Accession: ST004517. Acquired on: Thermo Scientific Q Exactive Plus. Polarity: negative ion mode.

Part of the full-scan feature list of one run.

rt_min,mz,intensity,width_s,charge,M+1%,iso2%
0.67,270.9433,1.1e5,3,-,-,-
0.67,430.8785,1.1e5,3,-,-,-
0.67,162.9803,1.1e5,4,-,-,-
0.67,972.8547,1.1e5,3,-,-,-
0.67,311.9697,1.0e5,5,-,-,-
0.67,911.8864,1.0e5,3,-,-,-
0.67,736.8689,9.4e4,3,-,-,-
0.69,260.1253,3.9e5,2,-,-,-
0.69,274.1410,3.6e5,2,-,-,-
0.69,340.9466,1.9e5,6,-,-,-
0.69,293.1356,1.5e5,5,-,-,-
0.71,199.0702,6.5e5,3,-,-,-
0.71,239.1152,6.5e5,3,-,-,-
0.71,233.1507,6.1e5,2,-,-,-
0.71,244.9379,4.7e5,3,-,-,-
0.72,248.9606,5.1e5,4,-,-,-
0.72,93.0458,1.2e5,4,-,-,-
0.73,198.9446,3.6e5,5,-,-,-
0.73,203.1039,3.6e5,9,-,-,-
0.73,716.8541,2.7e5,2,-,-,-
0.73,259.0642,1.8e5,3,-,-,-
0.75,321.1306,6.9e5,3,-,-,-
0.75,284.1254,5.2e5,3,-,-,-
0.75,317.1468,4.6e5,5,-,-,-
0.75,224.0779,3.0e5,3,-,-,-
0.76,207.9688,7.4e5,7,-,-,-
0.76,268.1039,7.1e5,5,-,-,-
0.76,334.1258,6.5e5,4,-,-,-
0.76,239.0166,5.4e5,6,-,-,-
0.76,113.0357,4.8e5,2,-,-,-
0.76,191.9949,4.6e5,5,-,-,-
0.76,303.1198,3.9e5,8,-,-,-
0.76,202.0836,3.5e5,5,-,-,-
0.77,273.9559,9.7e5,3,-,-,-
0.77,253.0564,9.0e5,3,-,-,-
0.77,189.0518,7.6e5,3,-,-,-
0.77,259.9312,7.0e5,2,-,-,-
0.77,167.9973,4.7e5,5,-,-,-
0.77,154.0275,4.6e5,3,-,-,-
0.77,102.9568,4.4e5,5,-,-,-
